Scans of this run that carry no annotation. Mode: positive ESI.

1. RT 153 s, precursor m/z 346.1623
BEGIN PEAKS
129.106: 122
165.074: 65
169.077: 62
178.089: 93
184.006: 78
184.076: 331
185.084: 379
186.091: 430
198.086: 115
211.108: 71
226.115: 81
236.937: 68
246.112: 195
257.103: 80
268.119: 69
269.138: 64
284.129: 849
285.134: 1000
286.136: 181
287.117: 71
331.071: 64
346.163: 280
END PEAKS

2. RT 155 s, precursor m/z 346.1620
BEGIN PEAKS
86.041: 70
91.059: 52
101.065: 65
110.075: 75
144.087: 53
166.068: 74
167.070: 73
168.083: 147
168.108: 65
177.044: 50
184.078: 251
185.084: 269
186.091: 139
187.097: 98
211.114: 51
231.047: 54
246.111: 155
256.128: 97
284.129: 519
285.134: 1000
286.132: 124
346.159: 89
END PEAKS

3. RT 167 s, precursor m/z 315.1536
BEGIN PEAKS
84.087: 65
94.034: 54
106.070: 88
110.076: 130
126.059: 42
132.084: 48
134.099: 1000
135.101: 138
136.075: 46
137.064: 51
162.058: 84
176.068: 38
178.085: 57
195.110: 38
199.148: 56
216.102: 45
232.028: 40
237.878: 48
242.041: 43
250.041: 43
252.050: 48
294.920: 47
END PEAKS

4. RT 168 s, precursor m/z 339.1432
BEGIN PEAKS
99.059: 78
110.077: 113
120.083: 250
136.080: 125
147.056: 364
162.057: 1000
163.087: 105
170.096: 89
184.073: 303
196.098: 81
208.059: 393
209.066: 87
228.101: 95
237.987: 89
246.002: 137
249.096: 99
251.996: 174
256.047: 79
282.025: 195
300.038: 266
314.053: 83
322.174: 251
END PEAKS

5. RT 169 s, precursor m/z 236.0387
BEGIN PEAKS
116.055: 103
119.049: 43
134.061: 75
136.078: 38
144.050: 106
146.063: 46
162.057: 1000
163.059: 72
164.071: 185
179.122: 55
192.030: 61
200.003: 80
202.016: 77
208.028: 53
208.062: 55
209.038: 42
210.042: 97
220.027: 122
223.029: 43
228.016: 59
228.051: 81
233.987: 66
END PEAKS

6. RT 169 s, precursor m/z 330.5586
BEGIN PEAKS
162.057: 1000
163.060: 122
164.071: 37
200.004: 25
202.018: 48
208.061: 275
209.061: 42
210.042: 41
220.026: 38
228.053: 23
236.026: 26
238.040: 93
246.007: 95
254.032: 84
256.048: 107
264.017: 149
282.027: 553
283.033: 41
300.041: 172
END PEAKS

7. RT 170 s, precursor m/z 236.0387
BEGIN PEAKS
116.053: 105
134.062: 179
144.046: 214
148.045: 44
161.047: 38
162.057: 1000
163.060: 159
174.025: 34
189.996: 36
190.049: 49
192.034: 76
200.006: 64
202.018: 78
208.032: 47
210.041: 122
211.045: 32
218.002: 48
220.031: 66
222.988: 32
226.019: 50
228.054: 122
233.989: 35
END PEAKS

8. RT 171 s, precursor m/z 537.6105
BEGIN PEAKS
162.057: 606
163.061: 59
190.051: 422
191.054: 37
208.061: 1000
209.064: 111
264.017: 21
282.028: 157
300.038: 36
453.059: 925
454.061: 209
455.061: 38
471.070: 329
472.073: 73
473.078: 22
END PEAKS

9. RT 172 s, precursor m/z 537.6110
BEGIN PEAKS
162.057: 464
163.060: 53
190.050: 399
191.053: 48
208.061: 1000
209.065: 119
282.027: 137
300.036: 35
453.058: 772
454.062: 202
455.060: 25
471.069: 290
472.072: 60
473.073: 29
END PEAKS

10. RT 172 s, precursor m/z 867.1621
BEGIN PEAKS
190.047: 22
208.061: 100
453.058: 1000
454.059: 244
455.067: 51
471.067: 443
472.071: 88
473.075: 24
660.113: 29
END PEAKS

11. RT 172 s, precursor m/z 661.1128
BEGIN PEAKS
162.057: 147
190.055: 80
208.062: 158
209.067: 39
216.097: 21
246.007: 77
264.017: 109
265.025: 22
282.028: 728
283.033: 51
284.031: 31
300.039: 143
453.058: 1000
454.062: 243
455.070: 50
457.045: 23
471.069: 357
472.068: 112
473.071: 24
END PEAKS

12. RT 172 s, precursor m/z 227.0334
BEGIN PEAKS
116.054: 180
134.063: 195
135.065: 30
144.048: 289
145.048: 34
148.037: 25
162.057: 1000
163.059: 99
170.999: 27
174.021: 51
175.029: 33
183.020: 25
184.964: 28
190.046: 28
192.031: 72
199.996: 24
202.017: 63
208.031: 64
209.034: 34
210.044: 174
218.014: 49
220.028: 125
END PEAKS

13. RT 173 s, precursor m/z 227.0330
BEGIN PEAKS
116.053: 127
122.064: 53
131.979: 40
134.062: 94
137.057: 33
144.047: 196
151.149: 35
162.058: 1000
163.061: 132
174.025: 96
174.987: 51
184.009: 84
184.972: 58
190.018: 59
192.033: 46
199.035: 39
200.000: 58
202.022: 92
208.028: 86
209.038: 58
210.049: 59
220.027: 122
END PEAKS

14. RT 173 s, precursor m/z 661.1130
BEGIN PEAKS
137.063: 80
162.058: 249
166.074: 79
190.056: 170
200.141: 109
208.059: 106
246.016: 99
256.051: 87
264.024: 283
279.132: 81
282.029: 1000
283.033: 90
284.034: 122
297.150: 86
300.037: 430
389.094: 82
400.208: 75
435.039: 90
453.060: 827
454.062: 302
455.058: 95
471.070: 353
END PEAKS

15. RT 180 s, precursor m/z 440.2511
BEGIN PEAKS
100.081: 112
107.055: 289
112.119: 128
120.085: 126
129.142: 104
136.080: 111
147.051: 190
158.094: 100
177.059: 233
177.103: 104
204.126: 114
231.143: 100
246.112: 567
253.086: 467
282.099: 92
352.153: 1000
353.155: 271
369.178: 483
370.184: 242
423.225: 396
424.231: 102
440.254: 426
END PEAKS

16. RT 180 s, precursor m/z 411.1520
BEGIN PEAKS
116.074: 136
120.084: 116
136.065: 120
139.050: 153
147.078: 117
147.118: 118
153.057: 210
179.071: 130
183.121: 127
187.040: 353
201.106: 120
215.139: 349
221.068: 141
242.044: 115
249.053: 133
268.074: 261
269.077: 173
278.052: 180
295.056: 1000
296.057: 296
314.206: 123
394.126: 125
END PEAKS

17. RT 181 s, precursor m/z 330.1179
BEGIN PEAKS
83.068: 43
91.060: 47
103.059: 113
104.053: 188
105.061: 394
110.077: 70
120.084: 316
121.059: 51
121.089: 53
122.068: 43
129.110: 42
132.047: 1000
134.062: 43
137.050: 229
147.067: 50
183.097: 44
216.112: 77
223.086: 50
233.062: 49
238.039: 43
244.108: 164
330.118: 55
END PEAKS

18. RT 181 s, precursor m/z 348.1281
BEGIN PEAKS
105.062: 351
110.077: 85
112.065: 74
132.048: 1000
133.052: 215
137.050: 78
148.073: 75
168.077: 90
187.100: 69
198.081: 78
206.101: 83
216.109: 147
238.037: 73
244.108: 315
245.114: 136
246.096: 70
265.109: 97
267.075: 69
313.093: 140
329.111: 74
330.122: 310
348.128: 544
END PEAKS

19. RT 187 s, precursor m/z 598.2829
BEGIN PEAKS
110.077: 184
120.083: 89
151.061: 89
152.073: 81
156.078: 1000
163.082: 77
165.053: 104
177.055: 489
178.056: 96
187.071: 111
187.106: 89
187.120: 103
202.133: 81
214.126: 94
243.143: 83
250.141: 107
267.170: 518
268.138: 87
300.080: 85
314.075: 80
352.145: 91
373.138: 80
END PEAKS

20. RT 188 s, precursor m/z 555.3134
BEGIN PEAKS
100.079: 509
129.106: 69
146.057: 78
155.118: 196
162.058: 127
171.045: 92
171.151: 309
175.079: 83
188.148: 73
192.064: 167
206.118: 110
276.100: 69
325.084: 71
341.171: 74
421.206: 219
422.215: 72
438.240: 123
439.235: 82
537.305: 1000
538.302: 335
539.309: 93
555.317: 469
END PEAKS

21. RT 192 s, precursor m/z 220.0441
BEGIN PEAKS
118.070: 63
128.053: 248
130.067: 74
132.047: 75
146.063: 1000
147.064: 121
165.995: 28
171.986: 40
174.026: 35
174.050: 28
184.007: 119
186.022: 67
192.033: 20
201.996: 25
202.019: 65
208.003: 41
210.047: 41
END PEAKS

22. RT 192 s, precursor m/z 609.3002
BEGIN PEAKS
146.060: 28
174.054: 28
192.065: 64
266.032: 90
421.067: 1000
422.070: 136
439.078: 344
440.081: 35
END PEAKS

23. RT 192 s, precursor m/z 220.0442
BEGIN PEAKS
103.060: 50
117.055: 26
118.069: 73
119.065: 49
128.051: 304
129.054: 100
130.069: 33
132.046: 117
133.043: 33
145.109: 23
146.062: 1000
147.064: 87
184.011: 107
186.023: 38
192.015: 45
192.033: 30
201.995: 44
202.018: 160
202.992: 26
204.036: 36
212.060: 31
217.986: 25
END PEAKS

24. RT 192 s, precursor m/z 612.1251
BEGIN PEAKS
146.062: 69
174.055: 30
192.067: 35
230.012: 105
248.022: 153
249.030: 26
266.033: 1000
267.037: 103
268.035: 21
284.042: 167
285.046: 31
421.069: 884
422.073: 188
423.077: 32
439.081: 255
440.083: 73
END PEAKS

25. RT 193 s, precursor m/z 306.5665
BEGIN PEAKS
128.054: 50
132.048: 24
146.063: 1000
147.064: 104
174.058: 74
184.009: 41
186.023: 39
192.068: 27
194.050: 20
202.015: 26
220.027: 52
222.047: 55
230.013: 75
238.039: 250
239.045: 48
240.054: 196
241.058: 21
248.023: 106
266.033: 437
267.038: 44
284.043: 90
END PEAKS

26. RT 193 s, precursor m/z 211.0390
BEGIN PEAKS
84.961: 24
103.059: 37
118.067: 74
119.052: 34
120.086: 52
128.053: 509
129.057: 39
130.060: 39
132.047: 63
145.071: 22
146.063: 1000
147.067: 101
174.024: 26
184.008: 273
185.009: 33
186.029: 31
192.036: 30
194.053: 32
202.019: 200
END PEAKS

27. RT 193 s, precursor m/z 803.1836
BEGIN PEAKS
192.068: 33
214.050: 31
248.028: 20
266.038: 45
375.136: 27
421.068: 1000
422.070: 200
423.072: 46
439.078: 374
440.084: 40
462.084: 25
END PEAKS

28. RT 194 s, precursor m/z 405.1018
BEGIN PEAKS
104.055: 99
109.069: 91
110.075: 238
120.085: 303
124.040: 109
136.082: 94
149.104: 79
159.091: 83
169.093: 110
170.116: 93
174.093: 102
175.122: 172
186.103: 104
214.049: 1000
215.052: 150
240.059: 135
242.104: 116
252.047: 141
257.091: 84
266.034: 302
284.048: 110
343.979: 141
END PEAKS

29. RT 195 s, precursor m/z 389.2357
BEGIN PEAKS
84.089: 80
86.100: 128
110.077: 151
119.053: 140
120.082: 126
128.108: 192
129.065: 77
135.086: 100
136.076: 145
137.060: 88
143.091: 111
146.061: 143
156.045: 100
165.070: 84
169.068: 129
173.131: 1000
175.085: 89
187.090: 168
191.045: 93
201.123: 122
285.082: 99
295.095: 86
END PEAKS

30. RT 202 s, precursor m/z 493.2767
BEGIN PEAKS
112.118: 65
119.054: 119
120.060: 80
129.141: 65
155.121: 399
169.136: 55
212.179: 78
214.193: 101
229.202: 224
251.070: 378
252.073: 113
253.084: 88
265.085: 1000
266.089: 229
267.088: 49
269.083: 66
322.143: 68
349.166: 59
419.196: 54
464.252: 114
476.259: 57
493.279: 537
END PEAKS

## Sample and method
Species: Mus musculus
Mass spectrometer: maXis 4G
Preparation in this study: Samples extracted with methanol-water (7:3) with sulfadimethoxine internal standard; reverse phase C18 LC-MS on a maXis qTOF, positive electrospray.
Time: time point 2
Treatment: taurocholic acid gavage
Extract: methanol-water (7:3)
Material: feces
Project: Bile acids gavage experiment
